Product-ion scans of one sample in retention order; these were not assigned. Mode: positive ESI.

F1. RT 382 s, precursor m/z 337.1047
(198.185, 0.05) (233.117, 0.04) (249.147, 0.02) (253.159, 0.04) (313.207, 0.03) (319.301, 0.03) (337.107, 1.00)

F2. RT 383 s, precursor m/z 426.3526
(85.035, 1.00) (90.989, 0.15) (109.034, 0.14) (109.107, 0.27) (140.143, 0.17) (176.033, 0.14) (264.272, 0.14) (308.982, 0.15) (328.328, 0.14) (339.221, 0.35) (357.237, 0.79) (358.214, 0.21) (358.673, 0.15) (375.247, 0.62) (391.973, 0.13) (424.161, 0.13) (424.283, 0.15) (424.343, 0.44)

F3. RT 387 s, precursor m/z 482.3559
(81.034, 0.08) (86.100, 0.14) (104.092, 0.07) (104.110, 0.42) (133.093, 0.08) (181.036, 0.12) (184.076, 0.23) (221.135, 0.07) (240.101, 0.09) (299.261, 0.08) (313.266, 0.11) (339.221, 0.12) (341.304, 0.22) (379.220, 0.08) (437.997, 0.08) (441.034, 0.08) (463.026, 0.08) (480.345, 1.00)

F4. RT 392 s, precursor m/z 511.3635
(98.986, 0.09) (104.112, 0.38) (105.111, 0.10) (143.045, 0.09) (184.077, 1.00) (205.121, 0.10) (258.111, 0.15) (312.843, 0.12) (325.275, 0.13) (327.290, 0.09) (328.299, 0.11) (337.275, 0.20) (338.294, 0.13) (340.294, 0.13) (430.060, 0.11) (442.170, 0.09) (486.585, 0.12) (509.237, 0.11)

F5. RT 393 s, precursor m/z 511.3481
(104.113, 0.39) (135.122, 0.14) (142.028, 0.11) (172.087, 0.10) (181.030, 0.09) (184.074, 1.00) (185.077, 0.15) (240.103, 0.10) (251.128, 0.11) (258.095, 0.12) (259.122, 0.11) (329.653, 0.10) (337.275, 0.25) (411.030, 0.09) (418.750, 0.11) (433.268, 0.16) (477.428, 0.12) (492.378, 0.11)

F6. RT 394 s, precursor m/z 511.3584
(104.110, 0.36) (125.004, 0.15) (184.078, 1.00) (185.082, 0.12) (220.886, 0.07) (221.149, 0.13) (258.101, 0.12) (300.907, 0.08) (341.296, 0.11) (345.309, 0.09) (370.957, 0.11) (424.960, 0.09) (433.316, 0.09) (436.280, 0.08) (448.229, 0.08) (463.961, 0.12) (508.402, 0.10) (511.365, 0.27)

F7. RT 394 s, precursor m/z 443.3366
(85.108, 0.05) (94.006, 0.14) (116.077, 0.05) (148.092, 0.08) (187.065, 0.09) (198.968, 0.05) (205.200, 0.05) (258.921, 0.05) (259.902, 0.06) (316.990, 0.07) (365.178, 0.05) (383.124, 0.05) (400.801, 0.06) (409.769, 0.07) (412.031, 0.06) (418.240, 0.05) (420.307, 0.05) (443.335, 1.00)

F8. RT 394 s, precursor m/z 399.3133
(85.034, 0.11) (115.965, 0.09) (124.125, 0.13) (135.123, 0.11) (153.009, 0.08) (183.854, 0.09) (205.098, 0.08) (210.898, 0.08) (246.928, 0.09) (271.933, 0.09) (284.272, 0.08) (287.217, 0.08) (303.141, 0.08) (306.056, 0.11) (325.974, 0.11) (331.195, 0.08) (377.383, 0.10) (399.311, 1.00)

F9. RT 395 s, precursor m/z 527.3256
(88.045, 0.22) (98.989, 0.09) (104.109, 0.15) (106.060, 0.05) (109.107, 0.06) (155.017, 0.14) (173.022, 0.11) (268.275, 0.06) (337.263, 0.05) (341.262, 0.07) (341.305, 1.00) (342.309, 0.25) (343.309, 0.08) (354.302, 0.11) (421.270, 0.22) (487.011, 0.05) (508.300, 0.17) (524.366, 0.05)

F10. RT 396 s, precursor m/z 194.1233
(109.104, 0.07) (113.944, 0.08) (135.047, 0.16) (187.968, 0.05) (194.121, 1.00)

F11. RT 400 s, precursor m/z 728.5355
(131.006, 0.03) (197.119, 0.04) (206.125, 0.02) (243.145, 0.07) (319.193, 0.03) (337.205, 0.09) (338.208, 0.02) (374.259, 0.53) (374.760, 0.25) (375.262, 0.08) (377.267, 1.00) (378.271, 0.14) (551.398, 0.19) (551.899, 0.13) (552.402, 0.04) (552.901, 0.03)

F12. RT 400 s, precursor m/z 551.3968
(112.032, 0.03) (121.036, 0.02) (131.006, 0.06) (149.017, 0.08) (167.028, 0.03) (197.123, 0.05) (206.127, 0.08) (243.146, 0.07) (263.240, 0.05) (319.195, 0.04) (337.205, 0.20) (338.207, 0.04) (355.214, 0.03) (374.259, 1.00) (374.760, 0.51) (375.261, 0.11) (376.251, 0.05) (393.234, 0.03)

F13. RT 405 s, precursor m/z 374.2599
(85.034, 0.09) (89.062, 0.09) (121.104, 0.12) (133.111, 0.10) (145.107, 0.07) (197.121, 0.09) (206.123, 0.18) (212.034, 0.11) (243.144, 0.12) (263.232, 0.17) (295.223, 0.12) (319.193, 0.13) (329.164, 0.12) (337.204, 0.54) (337.256, 0.08) (339.208, 0.12) (350.126, 0.07) (374.260, 1.00)

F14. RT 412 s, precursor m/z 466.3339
(99.994, 0.23) (101.054, 0.37) (155.014, 0.29) (183.030, 0.20) (205.022, 0.32) (213.160, 0.20) (262.934, 0.24) (294.319, 1.00) (295.317, 0.96) (297.167, 0.23) (312.327, 0.71) (330.927, 0.26) (392.298, 0.35) (434.772, 0.34) (435.844, 0.21) (436.517, 0.21) (436.908, 0.20) (448.317, 0.20)

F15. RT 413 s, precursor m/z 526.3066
(88.045, 0.19) (89.064, 0.05) (104.110, 0.10) (106.057, 0.12) (155.013, 0.14) (173.023, 0.16) (184.076, 0.45) (260.044, 0.06) (339.299, 0.05) (341.303, 1.00) (342.313, 0.20) (343.309, 0.06) (354.300, 0.06) (421.269, 0.19) (508.306, 0.09) (509.297, 0.05) (524.371, 0.43) (526.312, 0.19)

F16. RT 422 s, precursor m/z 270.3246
(83.089, 0.73) (93.077, 0.65) (156.802, 0.73) (173.932, 0.77) (201.009, 1.00) (233.240, 0.73)

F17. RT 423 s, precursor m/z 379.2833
(175.033, 0.04) (183.011, 0.04) (184.071, 0.08) (220.228, 0.05) (264.267, 0.09) (308.677, 0.03) (322.259, 0.05) (337.051, 0.04) (342.748, 0.07) (345.654, 0.06) (357.221, 0.07) (359.243, 0.04) (361.231, 0.05) (371.732, 0.04) (376.765, 0.08) (377.229, 0.07) (377.301, 0.04) (379.283, 1.00)

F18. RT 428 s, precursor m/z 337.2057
(131.003, 0.39) (145.075, 0.48) (153.022, 0.36) (165.057, 0.38) (167.002, 0.59) (183.069, 0.38) (186.884, 0.36) (189.007, 1.00) (203.028, 0.33) (212.025, 0.34) (248.049, 0.34) (267.046, 0.38) (296.324, 0.61) (306.325, 0.34) (320.196, 0.33) (322.045, 0.44) (329.119, 0.39) (337.204, 0.44)

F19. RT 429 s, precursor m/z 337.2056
(95.089, 0.27) (143.004, 0.55) (149.017, 0.19) (149.102, 0.31) (157.020, 0.19) (171.038, 0.17) (185.010, 0.40) (186.989, 0.18) (189.008, 0.47) (198.034, 0.21) (201.007, 0.21) (203.004, 0.17) (209.013, 0.25) (225.044, 0.25) (227.125, 0.18) (239.089, 0.17) (335.166, 0.28) (337.210, 1.00)

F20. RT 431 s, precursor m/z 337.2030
(111.121, 0.56) (137.060, 0.68) (151.118, 0.71) (152.987, 0.56) (164.080, 0.50) (183.034, 0.76) (192.012, 0.82) (200.027, 0.76) (204.988, 0.76) (236.236, 0.59) (240.229, 0.74) (256.007, 1.00) (287.126, 0.79) (294.240, 0.76) (295.108, 0.65) (302.172, 0.85) (303.333, 0.76) (321.136, 0.59)

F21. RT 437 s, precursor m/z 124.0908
(83.067, 0.08) (84.966, 0.07) (115.957, 0.07) (116.977, 0.07) (124.090, 1.00)

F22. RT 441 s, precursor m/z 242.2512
(84.088, 0.97) (99.121, 0.79) (133.977, 0.64) (149.014, 0.76) (160.963, 0.64) (167.112, 1.00) (174.012, 0.64) (174.902, 0.52) (181.019, 0.91) (183.179, 0.61) (199.112, 0.52) (221.931, 0.82)

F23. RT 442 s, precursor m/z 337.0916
(99.993, 0.46) (135.120, 0.71) (143.001, 0.74) (174.998, 0.94) (215.994, 0.69) (270.974, 0.86) (309.162, 0.69) (317.213, 1.00) (320.287, 1.00) (335.185, 0.49)

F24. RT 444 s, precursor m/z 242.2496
(80.952, 0.05) (83.087, 0.06) (99.125, 0.04) (108.059, 0.05) (109.105, 0.04) (138.095, 0.05) (157.053, 0.06) (176.073, 0.05) (179.009, 0.05) (242.251, 1.00)

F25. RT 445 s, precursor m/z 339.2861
(80.951, 0.06) (97.100, 0.07) (126.134, 0.06) (137.131, 0.09) (148.016, 0.08) (149.138, 0.10) (197.041, 0.06) (199.097, 0.07) (221.237, 0.08) (223.209, 0.07) (277.875, 0.09) (294.207, 0.09) (305.782, 0.10) (310.894, 0.07) (325.246, 0.10) (337.108, 0.57) (337.270, 0.30) (339.291, 1.00)

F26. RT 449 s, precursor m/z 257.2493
(75.052, 0.07) (83.090, 0.09) (85.108, 0.08) (89.064, 0.13) (97.110, 0.06) (101.063, 0.08) (103.080, 0.16) (113.142, 0.06) (115.079, 0.05) (117.089, 0.04) (121.075, 0.04) (131.110, 0.07) (149.149, 0.05) (167.145, 0.05) (187.166, 0.04) (191.164, 0.04) (201.192, 0.07) (257.250, 1.00)

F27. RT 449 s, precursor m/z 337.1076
(111.084, 0.06) (139.122, 0.07) (167.184, 0.06) (184.894, 0.15) (217.037, 0.04) (278.151, 0.04) (301.168, 0.04) (303.236, 0.06) (308.896, 0.03) (315.846, 0.04) (331.211, 0.10) (335.124, 0.04) (335.222, 0.08) (337.107, 1.00)

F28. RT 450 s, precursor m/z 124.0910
(123.053, 0.04) (123.070, 0.04) (123.095, 0.17) (123.966, 0.05) (124.092, 1.00)

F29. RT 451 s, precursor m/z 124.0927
(95.063, 0.06) (116.963, 0.05) (124.091, 1.00)

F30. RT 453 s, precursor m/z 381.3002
(97.105, 0.09) (140.988, 0.10) (174.996, 0.08) (176.999, 0.10) (178.001, 0.08) (184.074, 0.11) (199.031, 0.12) (212.918, 0.12) (243.050, 0.09) (271.097, 0.11) (281.173, 0.12) (339.177, 0.15) (351.239, 0.10) (357.193, 0.22) (358.215, 0.11) (359.165, 0.11) (379.206, 0.09) (381.299, 1.00)

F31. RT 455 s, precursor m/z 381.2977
(174.994, 0.06) (185.014, 0.14) (189.013, 0.17) (191.009, 0.13) (199.028, 0.08) (203.023, 0.10) (207.016, 0.06) (212.031, 0.06) (225.112, 0.09) (255.094, 0.06) (338.344, 0.23) (339.180, 0.22) (339.216, 0.06) (357.196, 0.25) (359.186, 0.11) (379.172, 0.07) (379.284, 0.12) (381.300, 1.00)

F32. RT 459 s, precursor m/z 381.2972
(109.105, 0.08) (159.986, 0.04) (184.082, 0.10) (263.256, 0.05) (308.737, 0.08) (321.212, 0.04) (325.247, 0.04) (338.345, 0.14) (339.175, 0.05) (357.175, 0.04) (359.188, 0.06) (371.317, 0.08) (378.983, 0.05) (381.296, 1.00)

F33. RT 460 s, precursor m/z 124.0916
(83.059, 0.04) (124.089, 1.00)

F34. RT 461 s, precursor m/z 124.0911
(116.976, 0.07) (124.090, 1.00)

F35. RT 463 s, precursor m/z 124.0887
(84.052, 0.03) (106.030, 0.04) (107.066, 0.04) (115.965, 0.04) (119.964, 0.04) (124.091, 1.00)

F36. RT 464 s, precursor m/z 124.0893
(84.059, 0.06) (116.948, 0.05) (116.979, 0.06) (124.093, 1.00)

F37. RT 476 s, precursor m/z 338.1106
(97.089, 0.79) (101.063, 0.57) (122.118, 1.00) (155.075, 0.86) (183.884, 0.68) (197.119, 0.89) (205.115, 0.71) (221.121, 0.96) (272.967, 0.68) (275.836, 0.57) (291.886, 0.61) (308.896, 0.86) (336.115, 0.96)

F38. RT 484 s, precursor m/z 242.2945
(86.107, 0.88) (96.090, 0.56) (118.091, 0.67) (184.885, 0.42) (185.894, 0.56) (207.101, 1.00) (231.905, 0.67)

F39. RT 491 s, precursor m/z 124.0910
(82.069, 0.03) (83.058, 0.03) (116.976, 0.04) (124.092, 1.00)

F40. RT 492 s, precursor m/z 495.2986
(99.048, 0.05) (158.963, 0.08) (184.075, 0.13) (184.893, 0.05) (185.888, 0.05) (250.063, 0.05) (284.817, 0.07) (310.834, 0.08) (322.339, 0.05) (354.311, 0.04) (381.166, 0.04) (449.814, 0.04) (476.320, 0.05) (493.522, 0.08) (495.296, 1.00)

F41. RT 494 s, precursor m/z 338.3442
(84.094, 0.08) (97.107, 0.13) (100.083, 0.10) (109.107, 0.10) (111.122, 0.07) (114.096, 0.08) (122.087, 0.08) (135.119, 0.07) (147.108, 0.08) (153.126, 0.10) (172.169, 0.09) (237.220, 0.07) (243.030, 0.09) (296.297, 0.07) (303.258, 0.07) (303.302, 0.12) (321.312, 0.16) (338.346, 1.00)

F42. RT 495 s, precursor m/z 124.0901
(116.975, 0.02) (124.090, 1.00)

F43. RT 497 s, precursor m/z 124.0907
(83.063, 0.03) (115.969, 0.02) (116.972, 0.02) (124.091, 1.00)

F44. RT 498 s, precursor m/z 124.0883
(84.078, 0.02) (111.861, 0.01) (124.091, 1.00)

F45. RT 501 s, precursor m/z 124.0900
(83.067, 0.02) (101.955, 0.02) (116.970, 0.02) (119.960, 0.02) (124.091, 1.00)

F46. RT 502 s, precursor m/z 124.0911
(84.071, 0.02) (97.080, 0.02) (117.858, 0.03) (124.090, 1.00)

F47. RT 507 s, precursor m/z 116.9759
(92.952, 1.00) (94.950, 0.27) (102.933, 0.22) (102.950, 0.30) (110.961, 0.18) (116.979, 0.40)

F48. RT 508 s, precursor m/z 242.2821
(83.095, 0.06) (99.084, 0.05) (184.892, 0.10) (200.113, 0.06) (242.285, 1.00)

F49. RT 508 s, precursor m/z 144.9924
(85.085, 0.07) (117.982, 0.04) (121.970, 1.00) (131.965, 0.19)

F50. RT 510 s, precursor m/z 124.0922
(74.944, 0.01) (83.064, 0.04) (84.051, 0.01) (108.068, 0.01) (116.978, 0.02) (124.091, 1.00)

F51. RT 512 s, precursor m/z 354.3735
(90.979, 0.08) (103.082, 0.06) (158.968, 0.13) (184.073, 0.08) (192.037, 0.05) (216.927, 0.13) (226.917, 0.06) (242.851, 0.05) (284.791, 0.05) (284.817, 0.11) (284.936, 0.05) (285.795, 0.06) (286.806, 0.06) (287.019, 0.08) (333.810, 0.11) (338.348, 0.13) (354.375, 1.00)

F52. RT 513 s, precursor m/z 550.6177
(82.952, 0.53) (184.889, 1.00) (190.899, 0.64) (198.954, 0.39) (202.086, 0.45) (216.867, 0.36) (299.350, 0.81) (340.981, 0.36) (382.743, 0.36) (384.737, 0.56) (413.760, 0.42) (447.724, 0.52) (462.240, 0.39) (467.701, 0.53) (491.220, 0.36) (547.341, 0.64) (547.474, 0.42) (547.515, 0.39)

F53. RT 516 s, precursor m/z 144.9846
(86.066, 0.06) (121.904, 0.06) (121.971, 1.00) (122.973, 0.08) (131.951, 0.04) (131.971, 0.11) (144.987, 0.35)

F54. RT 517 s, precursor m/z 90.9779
(88.009, 1.00) (88.509, 0.27)

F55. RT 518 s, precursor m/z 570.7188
(80.952, 0.18) (81.077, 0.14) (169.148, 0.11) (177.123, 0.16) (200.950, 0.11) (218.923, 0.10) (264.857, 0.11) (284.816, 0.13) (336.936, 0.13) (342.825, 0.11) (383.765, 0.17) (389.245, 0.11) (402.726, 0.14) (431.327, 0.17) (436.939, 0.11) (481.097, 0.14) (568.552, 0.14) (570.720, 1.00)

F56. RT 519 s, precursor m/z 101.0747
(98.012, 0.13) (101.076, 1.00)

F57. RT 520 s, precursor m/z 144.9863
(83.090, 0.03) (85.044, 0.02) (117.983, 0.03) (121.970, 1.00) (123.969, 0.08) (131.966, 0.16) (144.986, 0.39)

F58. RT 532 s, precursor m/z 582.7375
(80.951, 0.43) (82.951, 0.45) (184.895, 1.00) (186.131, 0.65) (215.142, 0.43) (226.954, 0.62) (249.153, 0.48) (273.182, 0.57) (279.157, 0.43) (284.785, 0.43) (299.138, 0.53) (344.770, 0.43) (369.790, 0.70) (451.008, 0.50) (472.738, 0.55) (564.569, 0.52) (575.916, 0.50) (580.005, 0.52)

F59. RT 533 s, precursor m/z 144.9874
(85.044, 0.04) (103.959, 0.05) (104.048, 0.02) (121.945, 0.04) (121.970, 1.00) (122.129, 0.02) (122.961, 0.02) (122.975, 0.02) (123.970, 0.04) (131.964, 0.11) (144.985, 0.27)

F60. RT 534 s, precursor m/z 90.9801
(75.019, 0.30) (88.010, 1.00) (88.047, 0.33) (89.010, 0.37) (90.980, 0.16)

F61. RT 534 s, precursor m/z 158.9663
(76.939, 0.14) (90.981, 1.00) (117.964, 0.05) (134.970, 0.05)

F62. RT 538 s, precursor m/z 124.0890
(82.072, 0.01) (83.065, 0.03) (105.958, 0.01) (107.067, 0.01) (124.091, 1.00)

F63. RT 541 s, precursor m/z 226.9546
(82.953, 0.09) (85.108, 0.05) (90.981, 1.00) (127.974, 0.08) (158.970, 0.21) (159.947, 0.07) (181.972, 0.07) (186.046, 0.08) (206.994, 0.06)

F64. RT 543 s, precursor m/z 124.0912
(83.065, 0.05) (84.049, 0.01) (84.064, 0.01) (101.948, 0.01) (115.968, 0.01) (116.977, 0.03) (124.090, 1.00)

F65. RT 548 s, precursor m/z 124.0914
(84.061, 0.01) (92.954, 0.01) (106.962, 0.01) (107.063, 0.01) (116.974, 0.01) (124.091, 1.00)

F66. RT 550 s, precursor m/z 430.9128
(80.954, 0.05) (90.980, 0.14) (149.098, 0.08) (158.968, 0.16) (165.099, 0.09) (184.889, 0.09) (226.954, 1.00) (234.889, 0.05) (262.950, 0.06) (294.938, 0.06) (305.169, 0.04) (318.870, 0.06) (319.306, 0.04) (346.834, 0.07) (429.008, 0.07) (429.273, 0.11) (429.315, 0.09) (429.373, 0.18)

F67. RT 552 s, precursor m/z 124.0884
(83.066, 0.07) (84.050, 0.01) (100.945, 0.01) (107.066, 0.01) (121.066, 0.01) (124.091, 1.00)

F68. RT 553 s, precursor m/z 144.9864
(121.940, 0.03) (121.970, 1.00) (123.969, 0.02) (131.964, 0.10) (144.985, 0.29)

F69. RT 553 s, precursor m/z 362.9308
(80.952, 0.15) (90.982, 1.00) (158.966, 0.35) (225.110, 0.06) (226.951, 0.40) (305.311, 0.07) (320.159, 0.04) (361.153, 0.07)

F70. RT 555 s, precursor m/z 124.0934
(83.066, 0.01) (84.048, 0.01) (106.026, 0.01) (115.967, 0.01) (124.090, 1.00)

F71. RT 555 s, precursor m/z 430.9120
(90.982, 0.11) (91.984, 0.11) (149.022, 0.08) (158.963, 0.27) (160.972, 0.07) (184.891, 0.12) (187.135, 0.08) (226.951, 1.00) (238.146, 0.09) (252.860, 0.09) (252.879, 0.11) (297.043, 0.07) (320.868, 0.07) (362.926, 0.09) (377.252, 0.07) (428.303, 0.14) (429.284, 0.19) (429.317, 0.28)

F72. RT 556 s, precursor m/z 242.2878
(85.106, 0.10) (90.984, 0.05) (110.039, 0.05) (126.935, 0.05) (158.070, 0.04) (173.986, 0.05) (175.954, 0.05) (182.903, 0.04) (184.882, 0.05) (214.118, 0.09) (233.900, 0.05) (235.915, 0.04) (242.287, 1.00)

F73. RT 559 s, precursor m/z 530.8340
(90.980, 0.16) (158.966, 0.30) (190.903, 0.06) (192.882, 0.05) (193.126, 0.05) (200.126, 0.05) (222.993, 0.04) (226.954, 1.00) (259.003, 0.05) (294.022, 0.05) (298.975, 0.05) (362.939, 0.08) (366.980, 0.07) (418.799, 0.06) (438.197, 0.06) (484.832, 0.05) (512.663, 0.05) (530.842, 0.05)

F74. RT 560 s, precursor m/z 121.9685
(83.064, 0.09) (105.071, 0.08) (121.970, 1.00)

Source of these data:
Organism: Homo sapiens
Instrument: impact
Preparation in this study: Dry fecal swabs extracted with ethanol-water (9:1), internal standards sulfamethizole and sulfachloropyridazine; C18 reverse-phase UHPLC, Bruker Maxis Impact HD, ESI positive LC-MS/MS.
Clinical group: healthy
Extract: ethanol-water (9:1)
Method: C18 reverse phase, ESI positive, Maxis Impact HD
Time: day 6
Material: feces
Dataset: Malawi Legume Study
Tags: Stool, metabolomics
